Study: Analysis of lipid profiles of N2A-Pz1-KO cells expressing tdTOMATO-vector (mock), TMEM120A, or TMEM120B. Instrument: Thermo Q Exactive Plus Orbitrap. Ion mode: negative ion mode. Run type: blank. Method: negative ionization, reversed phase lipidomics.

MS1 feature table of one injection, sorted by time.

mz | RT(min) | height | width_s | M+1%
229.1082 | 19.81 | 2.0e4 | 3 | -
371.1243 | 19.81 | 2.0e4 | 8 | -
397.3324 | 19.82 | 2.6e4 | 50 | -
239.0957 | 19.83 | 6.2e4 | 8 | -
433.2550 | 19.83 | 2.0e4 | 7 | -
285.2072 | 19.83 | 1.9e4 | 18 | -
303.1450 | 19.83 | 1.9e4 | 11 | -
694.9582 | 19.83 | 1.9e4 | 8 | -
475.1749 | 19.84 | 4.3e4 | 73 | -
623.5736 | 19.84 | 3.1e4 | 78 | -
464.8504 | 19.84 | 2.8e4 | 47 | -
467.3031 | 19.84 | 2.6e4 | 44 | -
213.1134 | 19.84 | 2.3e4 | 16 | -
422.9904 | 19.84 | 2.1e4 | 4 | -
314.0603 | 19.85 | 2.2e4 | 3 | -
502.2455 | 19.85 | 2.1e4 | 8 | -
213.0770 | 19.85 | 2.1e4 | 15 | -
788.9773 | 19.85 | 2.0e4 | 11 | -
371.9052 | 19.85 | 2.0e4 | 7 | -
405.0100 | 19.86 | 6.5e4 | 106 | -
348.1544 | 19.86 | 2.1e4 | 17 | -
405.2234 | 19.86 | 2.1e4 | 17 | -
239.0956 | 19.88 | 4.9e4 | 2 | -
644.9601 | 19.88 | 3.5e4 | 58 | -
279.1636 | 19.88 | 3.4e4 | 44 | -
239.9873 | 19.88 | 2.4e4 | 58 | -
422.2065 | 19.88 | 2.2e4 | 7 | -
363.9851 | 19.88 | 2.0e4 | 10 | -
233.0432 | 19.89 | 2.5e4 | 13 | -
299.1492 | 19.89 | 2.4e4 | 29 | -
695.0527 | 19.89 | 2.2e4 | 6 | -
611.2771 | 19.89 | 2.0e4 | 4 | -
325.0040 | 19.89 | 2.0e4 | 7 | -
321.9245 | 19.89 | 1.9e4 | 6 | -
425.2759 | 19.89 | 1.9e4 | 4 | -
273.0982 | 19.89 | 1.9e4 | 5 | -
227.0927 | 19.90 | 3.0e4 | 46 | -
259.1187 | 19.90 | 2.5e4 | 30 | -
279.1273 | 19.90 | 2.1e4 | 4 | -
464.0156 | 19.90 | 1.9e4 | 6 | -
248.0802 | 19.91 | 2.6e4 | 6 | -
537.1902 | 19.91 | 2.4e4 | 8 | -
316.0600 | 19.91 | 2.3e4 | 4 | -
489.8723 | 19.91 | 2.2e4 | 19 | -
239.0957 | 19.92 | 5.5e4 | 4 | -
426.8894 | 19.92 | 2.3e4 | 33 | -
365.2366 | 19.92 | 2.2e4 | 17 | -
466.8475 | 19.92 | 2.0e4 | 25 | -
532.0482 | 19.92 | 3.9e4 | 22 | -
652.9506 | 19.92 | 3.0e4 | 31 | -
202.9400 | 19.92 | 2.2e4 | 8 | -
389.0306 | 19.92 | 2.0e4 | 3 | -
239.1290 | 19.93 | 6.9e4 | 6 | -
399.8704 | 19.93 | 2.1e4 | 5 | -
288.9978 | 19.94 | 6.6e4 | 25 | -
263.9939 | 19.94 | 2.7e4 | 26 | -
264.1607 | 19.94 | 2.2e4 | 12 | -
273.1346 | 19.94 | 2.0e4 | 6 | -
229.1082 | 19.94 | 1.9e4 | 12 | -
573.0732 | 19.96 | 2.2e4 | 20 | -
229.1810 | 19.96 | 2.2e4 | 15 | -
443.1997 | 19.96 | 2.0e4 | 4 | -
544.9659 | 19.97 | 2.7e4 | 34 | -
283.2281 | 19.97 | 2.5e4 | 15 | -
432.0131 | 19.97 | 2.3e4 | 8 | -
340.9872 | 19.97 | 2.3e4 | 8 | -
263.9499 | 19.97 | 2.1e4 | 5 | -
548.9130 | 19.97 | 2.1e4 | 12 | -
502.2454 | 19.98 | 2.1e4 | 5 | -
313.1916 | 19.98 | 2.0e4 | 17 | -
301.2174 | 19.98 | 2.0e4 | 10 | -
595.9224 | 19.99 | 2.7e4 | 30 | -
212.9885 | 19.99 | 2.0e4 | 7 | -
213.0153 | 19.99 | 1.9e4 | 6 | -
239.0955 | 19.99 | 5.4e4 | 3 | -
489.9875 | 19.99 | 2.5e4 | 13 | -
236.9469 | 19.99 | 2.3e4 | 32 | -
351.2516 | 20.00 | 4.5e4 | 122 | -
344.1276 | 20.00 | 3.4e4 | 6 | -
225.0244 | 20.00 | 3.1e4 | 22 | -
508.9974 | 20.00 | 3.0e4 | 47 | -
253.1447 | 20.00 | 2.8e4 | 10 | -
529.0376 | 20.00 | 2.6e4 | 13 | -
257.1395 | 20.00 | 1.9e4 | 15 | -
231.1238 | 20.01 | 2.4e4 | 10 | -
422.2065 | 20.01 | 2.2e4 | 8 | -
464.8504 | 20.01 | 2.2e4 | 14 | -
489.0100 | 20.01 | 2.0e4 | 6 | -
438.0007 | 20.01 | 1.9e4 | 7 | -
236.9714 | 20.02 | 2.2e4 | 8 | -
571.9908 | 20.02 | 2.1e4 | 7 | -
428.2864 | 20.03 | 3.7e4 | 17 | -
289.9022 | 20.04 | 2.5e4 | 25 | -
213.0152 | 20.04 | 2.4e4 | 5 | -
273.0981 | 20.04 | 2.4e4 | 7 | -
433.2548 | 20.04 | 2.0e4 | 8 | -
343.1762 | 20.04 | 1.9e4 | 6 | -
425.3637 | 20.05 | 2.7e4 | 67 | -
347.8607 | 20.05 | 2.3e4 | 15 | -
665.3550 | 20.05 | 2.2e4 | 4 | -
391.0040 | 20.05 | 2.0e4 | 7 | -
397.2446 | 20.05 | 2.6e4 | 33 | -
537.0164 | 20.05 | 2.2e4 | 11 | -
346.8832 | 20.05 | 2.1e4 | 15 | -
214.1450 | 20.05 | 2.0e4 | 6 | -
461.1592 | 20.05 | 2.0e4 | 3 | -
269.0883 | 20.05 | 1.9e4 | 5 | -
470.2185 | 20.05 | 1.9e4 | 23 | -
316.0584 | 20.06 | 2.4e4 | 12 | -
373.2749 | 20.06 | 2.2e4 | 31 | -
395.9497 | 20.06 | 2.2e4 | 8 | -
239.0957 | 20.07 | 6.2e4 | 6 | -
248.0802 | 20.07 | 3.0e4 | 3 | -
216.9923 | 20.08 | 4.8e4 | 171 | -
432.0131 | 20.08 | 2.4e4 | 24 | -
529.2593 | 20.08 | 2.1e4 | 25 | -
320.9469 | 20.09 | 3.9e4 | 47 | -
201.0770 | 20.09 | 2.6e4 | 116 | -
263.9939 | 20.09 | 2.5e4 | 23 | -
503.2059 | 20.09 | 2.4e4 | 26 | -
567.9339 | 20.09 | 2.1e4 | 8 | -
322.8390 | 20.09 | 2.1e4 | 3 | -
457.9882 | 20.09 | 2.1e4 | 19 | -
289.0137 | 20.10 | 3.1e4 | 77 | -
223.1341 | 20.10 | 2.5e4 | 39 | -
285.9502 | 20.10 | 2.4e4 | 59 | -
397.1586 | 20.10 | 2.4e4 | 49 | -
242.9802 | 20.10 | 2.1e4 | 6 | -
210.0385 | 20.10 | 2.0e4 | 20 | -
433.0450 | 20.11 | 2.2e4 | 12 | -
306.9722 | 20.11 | 2.1e4 | 7 | -
511.9719 | 20.11 | 1.9e4 | 15 | -
694.9584 | 20.11 | 1.9e4 | 2 | -
253.1447 | 20.12 | 3.5e4 | 18 | -
409.0670 | 20.12 | 3.3e4 | 39 | -
340.9872 | 20.12 | 2.6e4 | 16 | -
202.9399 | 20.12 | 2.1e4 | 6 | -
410.9818 | 20.12 | 2.1e4 | 10 | -
487.0130 | 20.12 | 5.1e4 | 85 | -
698.0273 | 20.12 | 2.1e4 | 5 | -
313.1917 | 20.13 | 2.5e4 | 44 | -
328.9788 | 20.13 | 2.3e4 | 4 | -
284.0324 | 20.13 | 2.1e4 | 9 | -
633.0357 | 20.14 | 2.8e4 | 49 | -
412.3432 | 20.14 | 2.0e4 | 6 | -
283.9532 | 20.15 | 6.3e4 | 118 | -
316.0600 | 20.15 | 2.0e4 | 12 | -
348.0186 | 20.16 | 2.2e4 | 6 | -
344.1276 | 20.16 | 2.1e4 | 4 | -
238.9952 | 20.16 | 1.9e4 | 17 | -
243.1239 | 20.17 | 2.2e4 | 8 | -
483.2187 | 20.17 | 2.1e4 | 3 | -
289.9982 | 20.17 | 2.0e4 | 12 | -
403.9275 | 20.18 | 3.6e4 | 35 | -
489.8722 | 20.18 | 2.9e4 | 8 | -
201.1498 | 20.18 | 2.8e4 | 74 | -
482.2976 | 20.18 | 2.4e4 | 11 | -
611.2769 | 20.18 | 2.3e4 | 16 | -
212.9885 | 20.18 | 2.1e4 | 6 | -
283.1553 | 20.18 | 2.0e4 | 5 | -
470.2185 | 20.19 | 2.8e4 | 8 | -
213.1134 | 20.19 | 2.5e4 | 49 | -
313.0613 | 20.19 | 2.3e4 | 21 | -
239.0956 | 20.20 | 6.1e4 | 4 | -
314.0604 | 20.20 | 2.4e4 | 35 | -
595.5419 | 20.20 | 2.4e4 | 10 | -
411.3481 | 20.20 | 2.1e4 | 17 | -
317.8673 | 20.21 | 2.2e4 | 26 | -
461.1593 | 20.22 | 2.4e4 | 6 | -
465.0162 | 20.22 | 2.3e4 | 2 | -
208.0114 | 20.22 | 2.2e4 | 6 | -
439.3793 | 20.22 | 2.1e4 | 10 | -
407.2834 | 20.22 | 2.0e4 | 7 | -
678.0400 | 20.23 | 2.9e4 | 3 | -
262.8832 | 20.23 | 2.7e4 | 11 | -
342.1279 | 20.23 | 2.0e4 | 15 | -
312.2990 | 20.24 | 2.6e4 | 47 | -
227.1291 | 20.24 | 2.1e4 | 10 | -
488.3825 | 20.24 | 2.0e4 | 8 | -
229.1082 | 20.24 | 1.9e4 | 10 | -
443.1996 | 20.24 | 2.4e4 | 22 | -
426.0008 | 20.24 | 2.2e4 | 16 | -
369.3010 | 20.25 | 2.6e4 | 24 | -
548.9131 | 20.25 | 2.1e4 | 13 | -
213.0145 | 20.25 | 2.1e4 | 6 | -
391.0041 | 20.26 | 2.2e4 | 14 | -
477.1978 | 20.26 | 2.0e4 | 5 | -
498.1706 | 20.27 | 2.4e4 | 33 | -
289.9928 | 20.27 | 2.3e4 | 27 | -
241.9835 | 20.27 | 2.0e4 | 9 | -
327.1911 | 20.27 | 1.9e4 | 4 | -
213.0382 | 20.28 | 3.5e4 | 24 | -
233.0432 | 20.28 | 2.2e4 | 19 | -
286.2024 | 20.28 | 2.1e4 | 12 | -
573.0733 | 20.28 | 2.1e4 | 8 | -
286.9277 | 20.28 | 2.0e4 | 3 | -
425.3637 | 20.29 | 3.2e4 | 43 | -
512.0609 | 20.29 | 2.9e4 | 62 | -
343.9977 | 20.29 | 2.8e4 | 24 | -
412.3433 | 20.29 | 2.5e4 | 18 | -
320.9018 | 20.29 | 2.4e4 | 26 | -
343.1762 | 20.29 | 2.3e4 | 28 | -
418.3256 | 20.29 | 2.2e4 | 36 | -
394.9759 | 20.29 | 2.0e4 | 15 | -
321.9244 | 20.29 | 1.9e4 | 11 | -
239.1290 | 20.30 | 7.5e4 | 6 | -
239.0957 | 20.30 | 6.0e4 | 8 | -
266.9630 | 20.30 | 2.8e4 | 36 | -
202.9400 | 20.30 | 2.3e4 | 5 | -
285.0832 | 20.30 | 2.2e4 | 26 | -
410.9818 | 20.30 | 2.0e4 | 3 | -
365.2366 | 20.31 | 2.7e4 | 30 | -
373.9917 | 20.31 | 2.0e4 | 6 | -
482.2581 | 20.31 | 2.6e4 | 40 | -
269.0884 | 20.31 | 2.5e4 | 50 | -
324.1793 | 20.32 | 4.6e4 | 79 | -
319.8644 | 20.32 | 2.3e4 | 14 | -
465.0163 | 20.32 | 2.1e4 | 34 | -
213.0149 | 20.32 | 2.0e4 | 6 | -
219.0066 | 20.33 | 6.0e4 | 103 | -
348.0187 | 20.33 | 2.5e4 | 11 | -
341.1090 | 20.33 | 2.2e4 | 12 | -
405.9246 | 20.34 | 2.9e4 | 14 | -
253.1059 | 20.34 | 2.6e4 | 107 | -
430.9692 | 20.35 | 2.5e4 | 10 | -
248.0802 | 20.36 | 2.1e4 | 4 | -
239.1291 | 20.37 | 7.1e4 | 6 | -
285.2072 | 20.37 | 2.3e4 | 4 | -
544.9659 | 20.37 | 3.2e4 | 28 | -
258.9313 | 20.37 | 2.7e4 | 87 | -
485.0044 | 20.37 | 2.4e4 | 10 | -
284.0323 | 20.37 | 2.4e4 | 9 | -
269.0131 | 20.37 | 2.3e4 | 8 | -
309.2048 | 20.37 | 2.2e4 | 80 | -
529.0376 | 20.38 | 2.1e4 | 27 | -
243.1239 | 20.38 | 2.1e4 | 9 | -
254.2209 | 20.38 | 2.1e4 | 34 | -
208.0114 | 20.38 | 2.0e4 | 12 | -
450.0093 | 20.38 | 1.9e4 | 23 | -
205.0393 | 20.39 | 3.0e4 | 164 | -
239.2018 | 20.39 | 2.0e4 | 6 | -
373.2748 | 20.40 | 2.4e4 | 11 | -
310.9722 | 20.40 | 2.3e4 | 29 | -
341.1288 | 20.40 | 2.1e4 | 68 | -
267.1603 | 20.40 | 2.0e4 | 9 | -
434.8651 | 20.40 | 1.9e4 | 10 | -
422.9375 | 20.41 | 2.4e4 | 16 | -
429.8772 | 20.41 | 2.4e4 | 31 | -
341.0925 | 20.42 | 7.9e4 | 164 | -
596.0350 | 20.42 | 3.2e4 | 46 | -
283.2282 | 20.42 | 2.3e4 | 4 | -
651.0193 | 20.43 | 2.8e4 | 7 | -
217.1082 | 20.43 | 2.8e4 | 15 | -
209.0796 | 20.43 | 2.6e4 | 20 | -
253.1448 | 20.43 | 2.6e4 | 19 | -
204.9404 | 20.43 | 2.4e4 | 29 | -
213.0151 | 20.43 | 2.3e4 | 6 | -
382.1306 | 20.43 | 2.3e4 | 12 | -
391.0041 | 20.43 | 2.1e4 | 11 | -
470.2185 | 20.43 | 2.1e4 | 9 | -
489.0099 | 20.43 | 2.0e4 | 5 | -
394.1752 | 20.43 | 3.6e4 | 88 | -
256.9784 | 20.43 | 3.5e4 | 31 | -
255.1968 | 20.43 | 3.0e4 | 94 | -
369.3011 | 20.43 | 2.3e4 | 11 | -
257.1760 | 20.43 | 2.3e4 | 5 | -
482.2976 | 20.43 | 2.0e4 | 6 | -
320.8418 | 20.44 | 2.0e4 | 5 | -
425.2759 | 20.45 | 2.4e4 | 49 | -
264.1607 | 20.45 | 2.4e4 | 13 | -
489.8982 | 20.45 | 2.4e4 | 11 | -
261.0382 | 20.45 | 2.2e4 | 9 | -
321.2106 | 20.45 | 2.2e4 | 7 | -
239.0957 | 20.46 | 6.2e4 | 10 | -
233.0432 | 20.46 | 2.7e4 | 25 | -
788.9772 | 20.46 | 2.0e4 | 9 | -
455.9947 | 20.46 | 2.0e4 | 3 | -
257.1396 | 20.47 | 2.3e4 | 6 | -
213.0152 | 20.47 | 2.1e4 | 5 | -
505.2288 | 20.47 | 2.1e4 | 8 | -
595.9224 | 20.48 | 2.7e4 | 25 | -
202.9400 | 20.48 | 2.6e4 | 6 | -
248.0802 | 20.48 | 2.6e4 | 11 | -
259.9087 | 20.48 | 2.3e4 | 8 | -
210.0385 | 20.48 | 1.9e4 | 32 | -
477.1976 | 20.48 | 1.9e4 | 15 | -
359.1840 | 20.49 | 3.5e4 | 30 | -
243.1967 | 20.49 | 2.3e4 | 16 | -
366.0331 | 20.49 | 2.0e4 | 4 | -
264.0433 | 20.49 | 1.9e4 | 20 | -
368.9308 | 20.50 | 5.2e4 | 39 | -
289.9022 | 20.50 | 3.0e4 | 18 | -
484.9531 | 20.50 | 2.7e4 | 73 | -
279.1273 | 20.50 | 2.1e4 | 34 | -
314.8931 | 20.50 | 1.9e4 | 5 | -
655.9431 | 20.50 | 1.9e4 | 8 | -
405.9245 | 20.51 | 3.0e4 | 8 | -
225.0244 | 20.51 | 2.6e4 | 50 | -
367.0293 | 20.51 | 2.3e4 | 14 | -
489.9875 | 20.51 | 2.0e4 | 8 | -
341.9118 | 20.52 | 6.3e4 | 22 | -
355.9975 | 20.52 | 2.3e4 | 11 | -
342.1279 | 20.52 | 2.0e4 | 11 | -
489.8722 | 20.53 | 2.6e4 | 8 | -
216.9559 | 20.54 | 2.4e4 | 10 | -
313.0786 | 20.54 | 2.3e4 | 21 | -
225.0749 | 20.54 | 2.3e4 | 7 | -
651.9852 | 20.54 | 1.9e4 | 7 | -
238.9941 | 20.54 | 1.9e4 | 5 | -
407.0600 | 20.55 | 2.3e4 | 47 | -
328.9788 | 20.56 | 2.4e4 | 40 | -
239.0915 | 20.56 | 2.1e4 | 12 | -
467.3031 | 20.56 | 2.1e4 | 11 | -
263.9940 | 20.56 | 2.8e4 | 8 | -
564.9593 | 20.56 | 2.3e4 | 8 | -
213.0151 | 20.56 | 2.3e4 | 7 | -
537.0164 | 20.56 | 2.2e4 | 7 | -
266.0259 | 20.57 | 2.0e4 | 17 | -
426.9946 | 20.58 | 5.3e4 | 207 | -
457.9882 | 20.58 | 2.4e4 | 36 | -
347.8608 | 20.58 | 2.0e4 | 15 | -
395.1947 | 20.59 | 4.0e4 | 18 | -
344.1276 | 20.59 | 2.9e4 | 42 | -
466.8475 | 20.59 | 2.5e4 | 33 | -
389.2698 | 20.59 | 2.2e4 | 53 | -
341.1089 | 20.59 | 2.1e4 | 8 | -
321.9244 | 20.59 | 2.0e4 | 6 | -
529.2734 | 20.60 | 5.6e4 | 214 | -
428.3383 | 20.60 | 2.2e4 | 5 | -
286.2024 | 20.60 | 2.2e4 | 10 | -
229.1810 | 20.60 | 2.0e4 | 19 | -
243.1239 | 20.61 | 2.3e4 | 20 | -
257.1760 | 20.62 | 2.2e4 | 23 | -
503.2060 | 20.62 | 2.2e4 | 19 | -
422.2067 | 20.62 | 2.1e4 | 17 | -
432.0505 | 20.62 | 2.0e4 | 6 | -
430.9692 | 20.62 | 2.0e4 | 13 | -
239.1290 | 20.62 | 7.0e4 | 6 | -
444.9729 | 20.62 | 2.8e4 | 13 | -
285.9502 | 20.62 | 2.4e4 | 23 | -
227.1291 | 20.62 | 2.0e4 | 25 | -
443.1996 | 20.62 | 2.0e4 | 3 | -
289.9928 | 20.62 | 1.9e4 | 6 | -
223.1341 | 20.63 | 2.3e4 | 7 | -
439.3795 | 20.63 | 2.2e4 | 6 | -
259.9087 | 20.63 | 2.1e4 | 7 | -
433.0450 | 20.63 | 1.9e4 | 7 | -
450.9339 | 20.64 | 3.2e4 | 21 | -
470.2185 | 20.64 | 2.4e4 | 9 | -
236.9469 | 20.64 | 2.3e4 | 18 | -
394.9759 | 20.64 | 1.9e4 | 9 | -
256.9343 | 20.65 | 3.8e4 | 33 | -
410.9818 | 20.65 | 2.7e4 | 21 | -
626.8923 | 20.65 | 2.0e4 | 2 | -
548.9131 | 20.66 | 2.0e4 | 13 | -
382.1307 | 20.68 | 2.7e4 | 84 | -
509.9749 | 20.69 | 5.7e4 | 143 | -
529.2593 | 20.69 | 2.3e4 | 21 | -
541.3384 | 20.69 | 3.0e4 | 54 | -
253.1445 | 20.69 | 2.6e4 | 4 | -
595.5419 | 20.69 | 2.4e4 | 23 | -
487.9275 | 20.69 | 2.0e4 | 5 | -
367.0293 | 20.70 | 2.1e4 | 8 | -
350.0258 | 20.71 | 4.8e4 | 26 | -
273.0982 | 20.71 | 2.4e4 | 17 | -
405.9246 | 20.71 | 2.1e4 | 26 | -
341.1089 | 20.71 | 2.0e4 | 14 | -
432.0131 | 20.72 | 3.2e4 | 31 | -
443.1997 | 20.72 | 2.0e4 | 5 | -
213.0770 | 20.72 | 2.0e4 | 6 | -
467.3030 | 20.73 | 2.5e4 | 7 | -
387.0040 | 20.73 | 2.3e4 | 11 | -
239.1291 | 20.74 | 7.0e4 | 12 | -
510.2895 | 20.74 | 2.4e4 | 32 | -
320.9018 | 20.74 | 2.0e4 | 18 | -
314.0604 | 20.75 | 2.1e4 | 18 | -
287.1500 | 20.75 | 1.9e4 | 9 | -
373.2749 | 20.75 | 2.3e4 | 29 | -
366.0335 | 20.75 | 2.1e4 | 4 | -
655.9431 | 20.75 | 1.9e4 | 15 | -
407.0071 | 20.76 | 2.7e4 | 66 | -
438.0006 | 20.76 | 2.2e4 | 4 | -
347.8608 | 20.76 | 2.1e4 | 4 | -
343.1762 | 20.76 | 2.0e4 | 10 | -
202.9399 | 20.77 | 2.2e4 | 8 | -
346.8833 | 20.77 | 2.2e4 | 11 | -
264.1607 | 20.77 | 2.0e4 | 28 | -
489.8724 | 20.77 | 2.0e4 | 30 | -
267.0850 | 20.78 | 2.2e4 | 6 | -
243.0362 | 20.78 | 2.2e4 | 6 | -
213.0154 | 20.78 | 2.1e4 | 3 | -
671.0066 | 20.78 | 2.0e4 | 31 | -
397.3324 | 20.79 | 2.5e4 | 82 | -
395.9498 | 20.79 | 2.0e4 | 17 | -
257.0044 | 20.80 | 2.4e4 | 43 | -
309.0011 | 20.80 | 2.2e4 | 6 | -
348.0188 | 20.81 | 2.7e4 | 32 | -
289.9928 | 20.81 | 2.3e4 | 6 | -
238.9947 | 20.81 | 2.2e4 | 21 | -
537.0165 | 20.81 | 2.1e4 | 14 | -
